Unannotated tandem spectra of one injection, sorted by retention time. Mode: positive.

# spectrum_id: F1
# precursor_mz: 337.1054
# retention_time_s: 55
mz RelativeIntensity
337.104 100
328.873 6
319.140 5
318.151 8
316.997 9
295.012 6
279.069 5
271.061 7
267.057 7
258.020 7
245.015 8
244.948 4
217.989 13
214.118 7
202.007 12
192.033 9
192.013 9
187.026 6
182.090 7
179.011 7
127.049 4
126.972 10
116.069 7

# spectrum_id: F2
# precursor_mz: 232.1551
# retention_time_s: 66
mz RelativeIntensity
232.152 100
223.111 5
215.045 4
210.974 3
208.983 7
208.961 6
205.940 4
191.958 2
191.943 2
190.971 4
189.037 3
174.083 3
173.084 15
164.920 3
162.969 9
144.961 3
116.956 4
114.971 3
85.029 20

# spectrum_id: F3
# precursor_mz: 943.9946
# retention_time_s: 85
mz RelativeIntensity
943.987 100
921.896 5
851.023 7
847.831 7
797.698 6
787.378 6
766.732 6
766.438 8
762.001 8
744.826 6
721.012 7
708.405 9
704.095 6
692.408 7
687.855 6
647.803 7
628.017 11
626.522 4
590.343 8
584.070 7
579.886 7
574.162 6
565.961 7
555.643 7
468.762 5
442.430 8
436.986 7
394.451 10

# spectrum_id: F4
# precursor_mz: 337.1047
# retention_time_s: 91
mz RelativeIntensity
337.104 100
335.163 11
319.067 8
308.879 4
292.191 7
279.088 15
253.188 11
250.982 5
239.019 9
204.979 9
188.928 9
183.162 13
180.994 9
177.105 7
164.985 8
157.107 13
132.064 8
131.002 7

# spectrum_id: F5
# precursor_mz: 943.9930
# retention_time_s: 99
mz RelativeIntensity
943.995 100
938.976 7
927.450 7
922.013 9
910.255 12
885.182 9
871.001 7
858.006 8
818.692 11
817.999 8
812.914 5
777.805 6
755.934 6
754.953 8
741.455 9
738.906 11
722.894 7
712.981 9
695.610 9
688.874 7
650.907 7
605.433 12
570.004 7
565.956 6
458.949 8
394.926 6
207.097 6
184.965 6

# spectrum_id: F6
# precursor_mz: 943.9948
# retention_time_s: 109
mz RelativeIntensity
943.998 100
898.830 8
886.827 9
848.134 8
828.401 10
806.007 11
793.400 10
757.832 7
756.734 9
747.240 12
735.844 15
732.450 10
722.129 7
708.236 7
671.944 11
552.037 11
539.390 12
518.925 9
488.570 10
464.943 12
453.665 10
444.812 8
392.428 15
254.796 6
159.028 12
131.074 12
112.147 10
98.877 10

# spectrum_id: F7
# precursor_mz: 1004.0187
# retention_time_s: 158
mz RelativeIntensity
949.776 5
945.326 8
944.976 30
943.998 100
943.864 20
910.433 15
881.620 10
879.856 13
855.418 10
832.965 9
825.467 11
824.927 4
790.990 7
778.944 6
630.787 6
547.883 7
500.100 9
492.511 5
348.195 11
233.089 8
83.023 13

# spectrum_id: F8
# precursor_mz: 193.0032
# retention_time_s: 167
mz RelativeIntensity
193.002 100
188.975 45
177.009 47
167.045 47
165.007 40
164.989 60
164.930 49
154.965 65
146.024 40
133.959 40
123.964 31

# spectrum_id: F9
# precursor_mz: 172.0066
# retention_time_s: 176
mz RelativeIntensity
172.006 100
162.001 6
155.972 5
150.018 16
138.984 7
128.024 8
127.043 6
125.986 6
111.986 6
98.096 4
88.015 6
84.962 6

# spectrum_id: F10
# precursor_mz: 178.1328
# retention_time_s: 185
mz RelativeIntensity
178.133 100
167.023 26
158.938 5
150.021 7
149.007 5
132.968 7
121.034 8
119.049 10
110.072 9
90.946 5

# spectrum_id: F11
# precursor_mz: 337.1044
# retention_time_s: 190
mz RelativeIntensity
337.103 100
335.127 19
327.079 9
322.658 10
321.143 9
305.129 12
272.179 11
266.019 9
260.929 12
254.169 9
248.967 15
247.992 8
241.112 14
215.061 10
214.073 10
213.168 12
206.119 11
205.057 9
184.089 9
163.027 9
153.105 8
151.051 10
146.084 11
136.079 10
107.068 11
87.059 11
86.094 13
84.084 14

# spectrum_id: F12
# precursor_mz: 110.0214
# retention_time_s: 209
mz RelativeIntensity
99.946 34
99.017 42
99.004 45
96.009 72
87.004 100

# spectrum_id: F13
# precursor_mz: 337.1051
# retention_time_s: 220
mz RelativeIntensity
337.104 100
335.138 13
334.999 7
328.192 8
319.176 5
294.225 6
292.089 6
291.178 11
275.123 10
224.976 7
195.109 3
162.022 4
150.019 6
143.121 3
135.987 9
120.079 7
104.104 3

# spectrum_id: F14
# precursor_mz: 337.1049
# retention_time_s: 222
mz RelativeIntensity
337.105 100
301.110 8
281.044 9
275.096 7
275.040 7
269.088 5
268.024 8
260.995 5
259.014 7
250.005 13
231.053 8
191.063 9
189.046 9
185.894 6
184.079 6
160.076 7
129.097 6
121.061 9
86.098 10

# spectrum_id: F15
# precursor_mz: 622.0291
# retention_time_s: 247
mz RelativeIntensity
622.032 100
619.792 4
619.730 5
619.620 5
619.337 5
618.815 4
618.744 6
554.327 4
548.631 5
540.011 11
524.605 3
509.741 4
479.000 4
456.004 3
429.731 3
393.969 5
341.217 3
331.956 4
327.316 3
291.934 4
288.950 4
231.047 3
214.092 3
212.923 5
207.209 3
167.091 4
130.113 3
129.098 4

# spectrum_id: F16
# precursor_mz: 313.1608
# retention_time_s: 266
mz RelativeIntensity
313.163 100
311.248 5
302.089 8
269.133 11
269.020 8
267.103 6
261.140 8
256.000 7
254.933 8
254.123 6
239.042 21
223.048 5
213.951 9
212.050 11
209.117 8
207.017 6
205.976 8
198.965 11
195.020 6
171.097 7
149.060 19
149.012 10
139.016 6
122.094 10
109.101 7

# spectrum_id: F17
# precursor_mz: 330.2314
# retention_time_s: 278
mz RelativeIntensity
330.227 100
328.223 10
328.064 10
317.103 5
316.976 14
311.117 11
309.027 17
305.143 8
296.965 8
266.016 8
263.199 6
256.002 10
243.017 11
241.188 9
233.040 12
192.988 12
186.966 6
177.088 9
167.038 12
159.084 11
159.055 11
149.064 26
128.106 9
127.112 10
117.075 9
109.103 6
85.029 14

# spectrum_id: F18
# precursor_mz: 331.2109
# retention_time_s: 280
mz RelativeIntensity
331.212 100
329.188 16
317.784 4
307.030 3
295.044 5
281.092 3
278.023 4
276.910 3
271.143 5
262.020 5
261.105 3
261.038 4
257.007 3
256.008 4
243.029 4
235.017 3
231.982 3
223.039 7
204.128 4
187.992 4
158.021 3
151.094 3
149.062 6
129.120 4
127.111 28
109.102 18
104.110 5
87.046 4

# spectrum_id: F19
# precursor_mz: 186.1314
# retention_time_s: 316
mz RelativeIntensity
186.133 45
183.138 6
181.129 38
179.949 16
178.038 10
173.084 10
169.121 8
164.982 16
164.116 16
164.010 8
163.116 100
163.080 8
161.972 18
161.100 9
149.011 10
127.091 16
125.982 13
117.926 7
116.991 9
114.941 10
113.966 7

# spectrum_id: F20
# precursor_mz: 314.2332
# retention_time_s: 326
mz RelativeIntensity
314.230 100
303.672 5
267.083 8
263.967 6
256.979 4
256.879 3
255.154 15
245.165 9
239.048 5
233.015 9
229.098 6
226.093 4
216.949 6
210.985 8
201.072 6
154.133 7
153.129 8
153.112 7
149.062 50
144.099 5
133.065 5
131.001 10
120.941 5
114.970 6
109.105 6
85.027 33

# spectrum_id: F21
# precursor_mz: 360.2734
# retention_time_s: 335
mz RelativeIntensity
360.274 100
358.251 9
349.002 10
345.186 8
335.070 7
325.692 11
313.908 9
313.008 10
302.972 10
301.787 17
283.197 9
268.922 10
268.009 9
261.110 9
249.999 11
222.973 7
215.014 14
205.965 8
182.076 10
181.161 12
173.016 8
169.025 8
163.072 6
158.013 10
139.012 7
134.024 7
85.027 8
74.892 5

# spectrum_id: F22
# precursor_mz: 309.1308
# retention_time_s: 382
mz RelativeIntensity
309.131 100
307.094 6
288.134 8
282.987 4
271.099 4
268.805 3
268.700 5
268.260 2
267.711 4
266.141 4
265.134 5
255.038 3
252.213 7
248.087 3
246.142 4
239.049 4
238.010 5
234.152 5
225.025 7
218.984 9
216.982 2
198.991 5
196.995 6
191.026 10
166.866 4
153.000 6
84.965 5

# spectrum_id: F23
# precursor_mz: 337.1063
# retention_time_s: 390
mz RelativeIntensity
337.105 100
335.262 23
323.241 8
319.167 7
309.925 10
308.977 9
303.040 12
273.025 11
272.974 9
267.289 10
264.027 8
263.108 16
243.961 11
220.092 12
209.814 8
208.834 5
199.119 9
154.942 9
143.034 8
133.069 11
119.089 11

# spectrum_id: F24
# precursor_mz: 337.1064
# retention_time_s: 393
mz RelativeIntensity
337.105 100
335.227 11
331.220 11
299.128 8
294.092 11
287.011 12
277.053 7
270.974 7
267.958 18
258.868 9
257.189 10
257.005 8
248.019 12
244.107 7
226.905 11
209.161 7
201.984 6
170.995 7
167.040 14
160.064 11
147.037 10
111.002 12
79.075 9

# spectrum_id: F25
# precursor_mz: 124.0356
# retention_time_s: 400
mz RelativeIntensity
124.035 56
97.033 49
96.045 66
80.050 100

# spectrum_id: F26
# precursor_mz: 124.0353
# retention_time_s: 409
mz RelativeIntensity
124.038 100
113.934 10
112.030 18
105.044 22
95.062 17

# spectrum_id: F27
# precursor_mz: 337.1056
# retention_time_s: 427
mz RelativeIntensity
337.105 100
335.218 21
333.140 7
319.271 6
308.895 6
307.108 5
303.231 8
277.995 8
276.097 12
266.135 7
265.029 10
263.109 5
262.911 9
257.014 8
243.021 7
235.169 13
231.145 12
195.022 7
192.005 8
190.977 8
187.132 9
187.101 8
149.004 8
140.160 7
115.052 6

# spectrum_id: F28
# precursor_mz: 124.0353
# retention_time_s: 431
mz RelativeIntensity
113.965 83
105.021 100
97.971 83
80.051 73

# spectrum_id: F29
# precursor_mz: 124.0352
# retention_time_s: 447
mz RelativeIntensity
124.036 100
99.948 23

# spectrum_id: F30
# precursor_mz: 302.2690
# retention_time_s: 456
mz RelativeIntensity
302.267 100
300.290 7
295.994 5
289.189 8
283.286 21
282.780 9
282.272 33
257.018 16
256.015 13
254.969 9
247.082 8
243.872 10
241.215 31
213.015 9
205.043 6
203.859 6
194.999 14
194.926 10
184.072 6
143.005 9
142.982 10
118.922 11
113.055 12
106.088 31
88.078 25
88.064 12
85.103 7
85.075 7

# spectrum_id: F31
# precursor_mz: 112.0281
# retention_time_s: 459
mz RelativeIntensity
110.018 46
109.020 100
107.016 68
106.014 81
101.009 54
100.009 41
99.021 48
98.006 68
93.021 39
88.024 52

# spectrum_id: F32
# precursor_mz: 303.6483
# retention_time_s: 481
mz RelativeIntensity
258.043 53
257.006 48
246.997 33
245.049 29
232.097 29
220.750 30
203.988 32
198.969 32
187.116 38
184.077 100
180.966 41
170.107 32
166.983 32
162.006 30
154.941 59
136.928 45
129.070 32
125.001 36
120.068 29
113.063 30
112.990 85
105.068 30
104.105 53
91.054 42
87.099 53
86.098 95
81.070 32
77.080 30

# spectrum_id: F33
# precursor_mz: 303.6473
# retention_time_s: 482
mz RelativeIntensity
298.824 36
298.077 40
289.145 49
288.686 49
263.037 72
254.945 43
240.092 43
238.122 51
233.101 43
228.974 55
219.178 49
219.047 49
212.238 51
193.008 72
191.113 43
184.076 85
180.957 49
167.034 42
166.057 43
154.943 45
147.019 57
143.079 36
136.932 55
135.985 58
131.005 60
127.153 49
125.003 100
91.056 58

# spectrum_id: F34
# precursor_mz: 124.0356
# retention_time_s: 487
mz RelativeIntensity
124.058 26
124.041 13
123.097 7
123.056 100

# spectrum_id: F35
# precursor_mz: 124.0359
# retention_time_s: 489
mz RelativeIntensity
113.021 100
84.958 48

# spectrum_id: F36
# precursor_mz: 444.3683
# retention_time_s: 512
mz RelativeIntensity
444.372 100
442.238 5
399.256 7
398.767 4
396.195 5
388.181 5
381.089 5
374.742 4
368.290 5
359.208 5
338.218 4
337.205 8
320.975 5
308.110 4
261.213 5
241.141 5
231.052 6
228.065 5
210.891 5
203.029 4
199.097 4
133.104 8
131.003 6
130.958 6
119.085 6
107.048 4
103.038 5
85.028 11

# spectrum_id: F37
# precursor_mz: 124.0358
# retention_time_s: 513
mz RelativeIntensity
124.040 100
104.022 76
96.045 47
78.030 21

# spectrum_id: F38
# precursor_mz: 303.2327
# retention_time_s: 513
mz RelativeIntensity
285.229 93
285.192 43
280.136 50
271.126 72
258.040 70
240.101 39
228.977 39
213.016 39
208.009 54
201.948 50
201.038 56
198.072 80
190.969 48
183.116 37
176.034 63
161.131 61
155.063 74
140.967 52
135.116 54
125.001 46
117.073 67
116.060 67
113.057 37
105.069 70
102.092 48
101.100 46
95.089 100
81.072 80

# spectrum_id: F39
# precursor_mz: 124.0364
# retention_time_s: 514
mz RelativeIntensity
120.056 54
102.973 74
84.945 100
78.037 74

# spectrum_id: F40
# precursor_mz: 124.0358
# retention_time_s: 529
mz RelativeIntensity
124.036 97
80.047 100

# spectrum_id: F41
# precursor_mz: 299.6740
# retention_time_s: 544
mz RelativeIntensity
299.674 100
294.111 18
291.172 79
291.128 33
290.727 22
290.083 23
283.261 19
282.313 19
282.162 22
263.125 30
258.977 23
258.049 26
252.270 25
246.987 19
238.293 20
232.112 19
218.938 19
198.971 23
190.963 19
185.985 30
184.074 40
181.030 24
172.950 40
167.024 34
162.942 24
131.002 21
118.961 19
101.059 19

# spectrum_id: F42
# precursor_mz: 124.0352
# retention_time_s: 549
mz RelativeIntensity
124.038 100
108.919 19
106.032 40
96.044 32
84.960 33

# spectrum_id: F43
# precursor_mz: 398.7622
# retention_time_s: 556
mz RelativeIntensity
398.761 34
396.781 12
376.957 13
367.429 19
362.656 13
357.243 13
355.213 21
353.289 22
346.664 15
338.210 20
337.363 14
337.203 100
337.157 16
331.215 16
319.186 17
263.005 15
257.867 15
253.140 13
245.225 12
243.133 14
218.043 13
184.077 13
163.016 20
159.036 16
157.158 12
136.999 13
90.974 12
86.100 31

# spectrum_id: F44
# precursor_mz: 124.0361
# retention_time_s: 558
mz RelativeIntensity
105.028 100

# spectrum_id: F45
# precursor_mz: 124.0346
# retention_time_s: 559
mz RelativeIntensity
80.050 100

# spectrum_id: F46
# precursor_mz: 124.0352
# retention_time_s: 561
mz RelativeIntensity
124.039 100
116.969 64
116.948 41

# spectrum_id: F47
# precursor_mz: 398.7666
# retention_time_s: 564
mz RelativeIntensity
398.763 36
394.839 8
387.788 14
377.863 9
376.228 11
356.216 12
355.221 38
339.209 13
338.205 13
337.207 100
331.220 13
329.972 8
319.202 19
313.203 10
296.168 9
291.095 13
232.839 9
227.185 8
221.081 8
213.079 10
210.922 8
189.137 12
184.076 16
157.001 10
125.097 11
111.121 13
105.035 10
85.031 9

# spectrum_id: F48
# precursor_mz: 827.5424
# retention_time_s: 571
mz RelativeIntensity
625.941 3
624.409 2
427.268 4
426.269 31
425.267 100
422.763 3
422.259 9
184.075 43

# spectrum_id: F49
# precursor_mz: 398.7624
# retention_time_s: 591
mz RelativeIntensity
398.763 41
389.258 10
388.234 10
387.004 9
375.808 12
369.727 8
356.231 8
355.215 15
349.221 10
341.193 11
340.149 9
339.210 19
338.216 12
337.206 100
337.169 11
331.887 9
331.218 14
320.203 8
319.190 35
319.148 8
313.205 14
204.069 8
192.840 8
184.072 14
148.990 9
144.027 8
135.005 10
86.097 20

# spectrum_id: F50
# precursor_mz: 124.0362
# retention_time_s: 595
mz RelativeIntensity
116.971 100
115.964 97
80.052 75

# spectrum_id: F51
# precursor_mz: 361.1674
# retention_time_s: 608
mz RelativeIntensity
361.166 100
359.168 10
342.248 13
263.059 11
251.062 21
249.038 18
229.040 21
223.028 23
215.020 18
211.025 10
209.083 12
207.069 10
203.022 16
201.006 14
199.029 19
198.044 11
189.006 22
185.009 19
183.030 13
182.996 11
181.025 10
177.005 16
169.016 24
167.002 21
157.015 18
154.998 18
153.993 13
140.986 14

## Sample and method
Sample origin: Mus musculus
Mass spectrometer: maXis
Treatment: poly I:C, Streptococcus
Material: placenta
Project: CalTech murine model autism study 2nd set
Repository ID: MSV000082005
